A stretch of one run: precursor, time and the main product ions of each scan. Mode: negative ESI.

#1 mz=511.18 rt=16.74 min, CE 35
443.15 (3), 465.02 (100), 466.03 (22)

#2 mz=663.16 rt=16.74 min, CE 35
443.14 (100), 511.06 (3), 593.97 (5), 594.87 (7), 599.29 (3), 600.26 (4), 601.32 (43), 602.29 (12), 615.13 (4), 615.81 (6), 616.83 (16), 618.00 (9), 619.13 (5)

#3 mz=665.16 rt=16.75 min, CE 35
323.01 (3), 443.14 (100), 444.24 (37), 445.20 (7), 595.23 (4), 596.77 (3), 603.36 (4), 616.36 (2), 617.13 (9), 617.87 (5), 619.01 (13), 620.06 (6), 621.03 (3), 644.41 (2)

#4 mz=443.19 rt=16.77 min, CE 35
130.98 (9), 143.07 (18), 148.98 (7), 160.90 (47), 161.98 (11), 178.93 (15), 189.15 (16), 219.02 (75), 219.80 (8), 220.94 (100), 221.95 (17), 222.91 (23), 237.08 (32), 281.11 (20), 306.04 (19), 352.93 (10), 374.84 (17), 395.68 (16), 397.00 (10), 397.89 (11), 399.97 (12), 425.16 (22)

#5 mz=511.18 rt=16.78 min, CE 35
443.19 (3), 465.07 (100), 466.08 (22)

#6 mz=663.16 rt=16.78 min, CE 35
442.50 (3), 443.21 (100), 593.18 (3), 594.86 (5), 599.29 (2), 600.28 (8), 601.33 (57), 602.36 (17), 603.46 (2), 615.67 (12), 616.88 (11), 618.20 (13)

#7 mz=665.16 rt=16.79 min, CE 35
322.92 (3), 443.12 (100), 444.23 (58), 445.15 (6), 461.09 (2), 507.29 (3), 567.21 (2), 596.11 (4), 596.82 (2), 600.89 (2), 603.27 (8), 616.50 (6), 617.20 (7), 617.91 (6), 618.90 (9), 620.12 (6)

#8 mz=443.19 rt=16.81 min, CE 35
130.89 (10), 143.10 (11), 161.02 (40), 201.20 (13), 219.09 (100), 220.78 (75), 221.77 (15), 222.88 (25), 237.20 (71), 280.87 (22), 288.91 (11), 306.13 (29), 344.79 (19), 347.98 (12), 353.02 (20), 374.56 (10), 395.75 (13), 396.96 (10), 398.15 (13), 422.83 (10), 425.13 (20), 426.06 (13)

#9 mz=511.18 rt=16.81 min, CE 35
443.26 (2), 465.04 (100), 466.03 (22)

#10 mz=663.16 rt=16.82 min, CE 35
443.22 (100), 443.98 (3), 510.89 (3), 593.77 (10), 594.77 (5), 599.14 (4), 601.30 (71), 602.40 (16), 614.81 (4), 615.62 (9), 616.76 (20), 617.60 (4), 618.27 (14), 644.13 (2)

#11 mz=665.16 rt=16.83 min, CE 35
322.92 (4), 421.58 (3), 443.10 (100), 444.21 (53), 445.13 (8), 461.04 (8), 511.06 (2), 527.08 (3), 580.69 (3), 595.06 (4), 596.63 (3), 603.12 (3), 605.40 (5), 607.12 (3), 616.89 (14), 617.79 (16), 618.97 (13), 620.01 (16), 621.30 (3), 628.01 (2), 633.29 (2), 646.98 (4)

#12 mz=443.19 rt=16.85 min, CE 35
142.87 (19), 160.97 (41), 178.91 (12), 189.23 (12), 219.04 (53), 220.55 (100), 221.42 (13), 222.83 (38), 237.15 (47), 238.15 (14), 243.19 (24), 288.93 (14), 341.18 (15), 347.74 (15), 352.99 (28), 374.91 (27), 375.91 (21), 395.34 (13), 396.21 (27), 397.10 (28), 398.04 (26), 398.94 (26)

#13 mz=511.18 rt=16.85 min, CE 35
443.13 (3), 462.93 (3), 464.01 (5), 465.04 (100), 466.05 (24)

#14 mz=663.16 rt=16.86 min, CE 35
436.29 (6), 443.19 (78), 458.24 (3), 474.96 (2), 565.38 (2), 577.30 (3), 594.04 (6), 595.97 (5), 599.97 (4), 601.28 (100), 602.35 (15), 603.40 (5), 615.76 (19), 616.91 (23), 618.05 (12), 644.06 (3)

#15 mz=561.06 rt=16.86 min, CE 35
179.07 (6), 340.98 (100), 477.86 (2), 491.14 (4), 492.19 (2), 492.93 (2), 513.07 (7), 514.40 (8), 515.58 (4)

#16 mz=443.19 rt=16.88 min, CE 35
161.07 (15), 163.04 (8), 178.77 (10), 218.87 (43), 219.98 (24), 220.91 (100), 221.78 (17), 222.97 (20), 237.12 (22), 281.04 (11), 288.96 (10), 290.90 (7), 348.07 (7), 352.86 (22), 373.66 (9), 374.86 (24), 395.06 (16), 396.13 (9), 397.02 (19), 397.84 (13), 398.85 (10), 425.00 (18)

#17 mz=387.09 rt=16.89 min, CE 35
160.79 (6), 165.01 (9), 179.04 (7), 207.03 (5), 218.77 (5), 225.10 (100), 226.20 (7), 299.09 (5), 305.13 (7), 318.06 (6), 319.06 (21), 328.94 (23), 339.09 (4), 340.35 (17), 341.01 (72), 342.03 (54), 342.90 (18), 343.94 (33), 347.96 (84), 349.02 (17), 349.91 (16), 369.00 (13)

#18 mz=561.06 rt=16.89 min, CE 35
179.04 (5), 340.92 (100), 490.94 (4), 492.90 (3), 512.86 (8), 513.82 (6), 514.76 (9), 515.78 (2)

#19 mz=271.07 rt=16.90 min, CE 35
203.05 (42), 204.01 (6), 224.97 (100), 226.00 (13)

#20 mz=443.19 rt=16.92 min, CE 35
161.08 (7), 163.00 (5), 218.99 (38), 219.91 (13), 220.95 (100), 221.93 (16), 222.86 (15), 237.07 (7), 289.02 (7), 306.00 (4), 314.07 (4), 352.95 (14), 373.88 (4), 374.73 (21), 386.91 (8), 395.82 (14), 396.82 (28), 397.79 (19), 398.84 (11), 399.80 (6), 406.15 (4), 425.16 (7)

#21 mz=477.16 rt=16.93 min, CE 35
291.08 (3), 341.03 (3), 388.07 (4), 430.01 (3), 431.07 (100), 432.00 (9)

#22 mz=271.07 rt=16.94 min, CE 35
203.04 (43), 204.04 (5), 224.95 (100), 226.03 (12)

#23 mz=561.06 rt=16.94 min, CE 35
179.06 (8), 340.97 (100), 342.18 (2), 424.66 (3), 476.87 (3), 490.97 (12), 491.97 (4), 492.85 (4), 494.03 (5), 502.80 (4), 512.89 (28), 513.94 (16), 514.85 (12), 515.81 (7)

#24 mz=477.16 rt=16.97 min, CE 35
388.07 (2), 431.01 (100), 431.98 (7)

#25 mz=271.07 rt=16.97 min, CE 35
203.05 (43), 204.07 (5), 225.00 (100), 226.04 (11)

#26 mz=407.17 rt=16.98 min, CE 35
203.10 (100), 207.04 (3), 264.87 (5), 304.16 (6), 338.83 (8), 360.77 (21), 361.91 (3)

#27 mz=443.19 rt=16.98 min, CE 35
142.92 (6), 160.91 (13), 162.96 (6), 218.87 (57), 220.13 (28), 220.98 (100), 221.83 (15), 222.95 (22), 286.86 (6), 288.95 (7), 347.85 (8), 352.93 (17), 374.08 (5), 374.83 (21), 375.93 (10), 386.92 (16), 395.04 (6), 395.89 (16), 396.86 (42), 397.84 (23), 398.86 (13), 405.23 (7)

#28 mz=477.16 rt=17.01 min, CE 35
431.02 (100), 431.96 (6)

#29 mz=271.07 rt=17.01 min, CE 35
203.03 (41), 204.11 (5), 225.01 (100), 226.11 (12)

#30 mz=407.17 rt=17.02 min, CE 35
203.02 (100), 206.96 (3), 264.83 (4), 304.11 (3), 338.83 (4), 360.84 (18), 361.88 (3)

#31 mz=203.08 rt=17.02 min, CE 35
115.95 (36), 116.91 (4), 142.04 (17), 158.97 (100), 159.97 (11), 186.01 (10)

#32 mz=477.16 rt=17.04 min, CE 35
431.05 (100), 432.09 (5)

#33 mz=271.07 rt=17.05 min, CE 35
203.02 (46), 204.02 (6), 224.99 (100), 226.01 (13)

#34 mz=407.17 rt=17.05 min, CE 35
203.04 (100), 206.93 (2), 264.99 (3), 271.03 (2), 304.06 (4), 338.75 (5), 360.88 (15), 361.82 (3)

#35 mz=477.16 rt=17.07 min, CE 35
388.03 (2), 431.00 (100), 432.02 (7)

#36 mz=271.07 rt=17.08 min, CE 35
203.03 (43), 204.02 (5), 224.99 (100), 226.04 (13)

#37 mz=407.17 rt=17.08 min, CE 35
202.98 (100), 207.10 (2), 264.90 (3), 270.98 (2), 304.08 (4), 338.81 (5), 360.81 (19), 361.93 (3)

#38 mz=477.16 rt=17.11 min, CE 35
388.03 (2), 430.98 (100), 432.09 (12)

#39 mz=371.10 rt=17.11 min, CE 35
162.90 (48), 163.97 (3), 286.71 (4), 324.96 (100), 325.99 (10), 326.81 (2)

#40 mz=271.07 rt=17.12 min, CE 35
203.01 (44), 204.13 (5), 224.98 (100), 225.99 (12)

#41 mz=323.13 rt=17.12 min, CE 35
101.00 (43), 112.94 (68), 119.02 (52), 130.89 (37), 142.97 (35), 148.93 (12), 160.98 (50), 178.86 (33), 203.17 (10), 244.05 (85), 245.16 (13), 262.10 (12), 264.92 (77), 266.80 (14), 275.94 (14), 277.01 (100), 277.92 (18), 278.87 (12), 284.89 (14), 288.05 (63), 290.21 (15), 306.07 (10)

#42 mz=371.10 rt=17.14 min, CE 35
162.96 (48), 163.98 (5), 286.97 (3), 324.94 (100), 325.92 (12)

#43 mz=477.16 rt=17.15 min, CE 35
291.01 (4), 387.97 (6), 430.17 (3), 431.09 (100), 432.04 (10)

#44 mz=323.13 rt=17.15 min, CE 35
100.95 (48), 112.98 (66), 118.94 (90), 130.88 (18), 142.95 (58), 149.02 (24), 161.03 (71), 162.00 (12), 178.92 (32), 244.09 (95), 255.15 (15), 264.26 (12), 264.87 (93), 276.98 (100), 277.94 (28), 284.99 (45), 286.09 (25), 287.04 (13), 288.05 (64), 289.15 (16), 290.26 (18), 304.92 (10)

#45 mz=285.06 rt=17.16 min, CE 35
108.11 (3), 109.03 (5), 150.92 (3), 151.90 (22), 152.90 (100), 153.92 (6), 163.00 (4), 164.97 (5), 178.84 (4), 225.05 (4), 240.80 (2)

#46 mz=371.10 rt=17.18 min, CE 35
162.95 (46), 163.92 (3), 286.96 (2), 324.97 (100), 325.95 (11)

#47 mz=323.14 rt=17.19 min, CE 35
100.89 (65), 112.95 (91), 119.00 (85), 125.01 (11), 131.00 (19), 142.97 (63), 149.06 (12), 161.05 (69), 178.93 (33), 244.07 (89), 244.95 (14), 255.01 (30), 264.81 (100), 277.01 (70), 278.87 (17), 283.17 (13), 285.01 (35), 285.99 (17), 288.05 (59), 289.10 (14), 290.11 (21), 305.08 (18)

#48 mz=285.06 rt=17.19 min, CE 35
108.07 (3), 108.94 (5), 150.98 (3), 151.99 (24), 152.94 (100), 153.89 (8), 162.98 (3), 165.01 (5), 179.01 (3), 224.86 (4), 238.62 (4), 240.81 (2)

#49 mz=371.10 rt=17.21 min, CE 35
162.93 (45), 164.09 (3), 286.76 (4), 324.91 (100), 325.90 (12)

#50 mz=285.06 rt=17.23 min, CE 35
107.98 (3), 108.99 (7), 151.17 (4), 152.00 (23), 152.92 (100), 153.98 (9), 162.98 (4), 164.93 (7), 178.96 (5), 225.07 (3), 238.67 (5), 239.92 (2)

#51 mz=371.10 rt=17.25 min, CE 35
162.96 (51), 164.03 (3), 286.78 (4), 324.89 (100), 325.88 (10)

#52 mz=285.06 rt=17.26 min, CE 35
108.00 (3), 109.00 (6), 151.00 (4), 151.92 (25), 152.91 (100), 153.88 (7), 163.04 (4), 164.90 (5), 178.86 (6), 216.84 (2), 225.00 (2), 238.83 (5), 239.90 (3), 240.85 (3)

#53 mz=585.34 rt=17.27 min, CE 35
217.17 (2), 234.95 (5), 342.84 (3), 349.17 (3), 363.00 (3), 364.04 (4), 364.96 (3), 367.09 (100), 368.13 (25), 409.27 (20), 410.34 (5), 420.96 (4), 423.03 (9), 503.14 (2), 515.71 (4), 516.69 (8), 527.00 (3), 537.20 (2), 537.85 (4), 538.83 (12), 539.77 (7), 549.08 (2)

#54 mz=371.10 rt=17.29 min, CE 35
162.98 (44), 164.00 (3), 286.81 (5), 324.94 (100), 325.95 (13), 326.74 (3)

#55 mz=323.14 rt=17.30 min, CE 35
100.91 (38), 112.99 (53), 118.87 (55), 130.89 (13), 143.01 (33), 149.01 (10), 161.04 (29), 178.92 (26), 244.09 (91), 245.14 (10), 255.13 (43), 264.69 (100), 265.88 (10), 266.93 (11), 275.83 (8), 276.82 (24), 277.92 (14), 278.97 (8), 285.11 (18), 287.25 (8), 288.05 (58), 289.10 (11)

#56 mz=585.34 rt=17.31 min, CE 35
215.10 (4), 217.07 (2), 235.04 (8), 342.98 (2), 349.18 (7), 367.15 (100), 368.15 (19), 403.02 (2), 409.14 (21), 410.43 (4), 421.25 (6), 423.10 (5), 448.14 (2), 516.03 (6), 516.88 (4), 518.81 (2), 526.90 (2), 537.88 (10), 538.74 (12), 539.72 (7), 547.21 (2), 567.30 (5)

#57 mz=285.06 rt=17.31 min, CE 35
107.97 (4), 109.01 (4), 150.94 (4), 151.98 (26), 152.93 (100), 153.93 (7), 163.04 (4), 164.99 (4), 178.91 (7), 181.01 (3), 216.88 (4), 225.06 (2), 238.02 (3), 238.88 (12), 239.87 (7), 240.94 (6)

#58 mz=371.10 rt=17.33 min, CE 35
162.94 (44), 164.07 (4), 235.91 (2), 286.86 (11), 324.93 (100), 325.99 (13), 326.77 (5)

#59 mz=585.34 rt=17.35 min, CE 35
215.07 (6), 217.22 (2), 235.24 (12), 236.12 (2), 349.28 (6), 350.26 (3), 367.12 (100), 368.18 (15), 402.99 (2), 409.27 (20), 410.22 (9), 421.27 (6), 422.28 (3), 423.25 (4), 424.05 (3), 515.84 (4), 516.74 (10), 525.47 (4), 537.83 (9), 538.81 (11), 539.83 (7), 566.80 (4)

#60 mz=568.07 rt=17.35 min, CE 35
185.00 (16), 207.00 (24), 218.99 (6), 304.00 (22), 323.00 (8), 325.09 (3), 345.07 (6), 347.25 (33), 347.85 (100), 348.84 (7), 404.34 (3), 484.81 (5), 498.78 (6), 500.67 (14), 509.03 (7), 509.94 (5), 510.99 (8), 520.22 (13), 521.05 (16), 522.01 (21), 522.97 (5), 524.72 (3)

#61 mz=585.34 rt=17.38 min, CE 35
215.29 (2), 235.15 (7), 349.12 (7), 367.12 (100), 368.19 (20), 409.08 (22), 410.18 (7), 421.16 (3), 422.17 (4), 423.10 (4), 447.87 (3), 514.94 (3), 516.16 (3), 517.02 (5), 518.04 (2), 537.20 (4), 537.90 (11), 538.80 (10), 539.72 (10), 540.93 (3)

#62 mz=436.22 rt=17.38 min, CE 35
132.09 (7), 159.06 (4), 191.04 (7), 210.15 (4), 228.12 (59), 229.14 (6), 230.21 (5), 256.04 (10), 274.10 (44), 275.09 (6), 303.08 (28), 304.18 (8), 350.82 (8), 352.90 (5), 366.73 (26), 367.81 (12), 368.91 (12), 388.85 (21), 390.06 (39), 390.97 (41), 418.12 (100), 419.15 (23)

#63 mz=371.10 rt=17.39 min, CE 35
162.88 (30), 163.96 (3), 208.07 (6), 235.78 (2), 286.79 (22), 287.88 (2), 298.91 (2), 302.56 (3), 303.71 (3), 311.78 (3), 312.97 (2), 324.99 (100), 326.03 (10), 326.75 (14), 327.77 (7)

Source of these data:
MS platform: Thermo Scientific LTQ FT
Accession: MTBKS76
